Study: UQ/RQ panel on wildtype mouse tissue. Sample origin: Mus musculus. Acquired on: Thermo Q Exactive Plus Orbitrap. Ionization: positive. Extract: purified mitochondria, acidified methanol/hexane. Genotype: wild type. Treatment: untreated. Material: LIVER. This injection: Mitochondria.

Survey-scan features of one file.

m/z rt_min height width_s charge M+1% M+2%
962.796 4.80 4.4e4 4 - - -
884.720 4.80 3.9e4 5 - - -
722.659 4.80 3.9e4 7 1 58 -
857.701 4.80 3.8e4 5 - - -
856.692 4.80 3.8e4 10 - - -
621.432 4.80 3.6e4 14 - - -
704.525 4.80 3.5e4 8 - - -
724.623 4.80 3.4e4 4 - - -
926.744 4.80 3.3e4 6 - - -
822.740 4.80 3.2e4 10 - - -
749.537 4.80 2.9e4 6 - - -
826.697 4.80 2.8e4 7 - - -
665.635 4.80 2.8e4 4 - - -
694.492 4.80 2.7e4 6 - - -
705.509 4.80 2.6e4 6 - - -
693.658 4.80 2.4e4 9 - - -
645.591 4.80 2.4e4 3 - - -
804.695 4.80 2.1e4 6 - - -
751.644 4.80 2.0e4 6 - - -
682.621 4.80 1.9e4 4 - - -
700.544 4.81 3.7e4 4 - - -
706.510 4.81 2.3e4 10 - - -
818.722 4.81 2.2e4 3 - - -
614.575 4.82 7.4e4 4 - - -
624.605 4.82 6.2e4 11 - - -
848.745 4.82 5.5e4 7 1 62 -
858.693 4.82 3.1e4 15 - - -
914.734 4.82 3.1e4 11 - - -
706.640 4.82 2.7e4 6 - - -
757.649 4.82 2.6e4 2 - - -
807.734 4.82 2.4e4 4 - - -
876.761 4.82 2.4e4 9 - - -
741.634 4.82 2.3e4 6 - - -
672.625 4.83 6.8e4 4 - - -
713.490 4.83 6.2e4 6 - - -
723.516 4.83 5.5e4 6 - - -
738.632 4.83 4.8e4 3 1 70 -
627.486 4.83 4.1e4 3 - - -
658.562 4.83 3.5e4 2 - - -
949.691 4.83 3.4e4 7 - - -
925.759 4.83 3.0e4 4 - - -
864.760 4.83 2.4e4 12 - - -
724.511 4.83 2.1e4 10 - - -
707.660 4.83 1.8e4 11 - - -
714.499 4.84 7.2e4 5 1 55 -
773.444 4.84 4.6e4 7 - - -
945.739 4.84 4.0e4 8 - - -
763.570 4.84 3.5e4 6 - - -
759.570 4.84 3.2e4 16 - - -
651.544 4.84 3.0e4 4 - - -
641.620 4.84 2.6e4 7 - - -
879.601 4.84 2.2e4 5 - - -
767.670 4.84 2.1e4 6 - - -
842.679 4.86 6.8e4 9 1 71 -
760.601 4.86 6.4e4 77 - - -
640.627 4.86 6.2e4 4 - - -
743.579 4.86 6.0e4 5 - - -
762.552 4.86 5.8e4 4 - - -
614.623 4.86 5.7e4 6 - - -
730.668 4.86 5.3e4 3 - - -
847.621 4.86 5.2e4 7 - - -
744.571 4.86 5.1e4 4 - - -
732.485 4.86 4.1e4 4 - - -
789.507 4.86 2.7e4 7 - - -
664.640 4.86 2.7e4 4 - - -
837.567 4.86 2.5e4 3 - - -
731.657 4.86 2.5e4 3 1 69 -
807.570 4.86 2.0e4 4 - - -
712.611 4.87 4.2e4 4 - - -
860.685 4.87 3.5e4 4 - - -
717.557 4.88 3.8e4 6 1 50 -
762.685 4.88 3.7e4 7 - - -
713.621 4.88 3.4e4 6 1 44 -
888.739 4.88 2.4e4 2 - - -
727.620 4.88 2.4e4 3 - - -
938.739 4.88 2.3e4 4 - - -
971.758 4.88 1.9e4 6 - - -
865.626 4.89 4.3e4 6 - - -
804.708 4.89 3.7e4 4 - - -
964.813 4.89 2.9e4 10 - - -
793.587 4.89 2.7e4 4 - - -
635.464 4.89 2.7e4 9 - - -
606.584 4.89 2.5e4 4 - - -
744.559 4.90 3.0e4 5 - - -
836.574 4.90 2.2e4 4 - - -
633.548 4.90 2.0e4 4 - - -
792.570 4.90 1.9e4 6 - - -
959.739 4.91 4.5e4 4 1 57 -
814.648 4.91 3.3e4 6 - - -
960.736 4.91 3.1e4 4 - - -
607.525 4.92 5.4e4 4 - - -
820.740 4.92 3.6e4 6 - - -
958.753 4.92 2.6e4 8 - - -
954.786 4.92 2.6e4 20 - - -
843.700 4.92 2.6e4 2 - - -
773.433 4.92 2.4e4 2 - - -
745.554 4.92 2.4e4 4 1 73 -
986.777 4.92 2.1e4 4 - - -
834.732 4.92 1.9e4 4 - - -
686.639 4.93 6.5e4 4 - - -
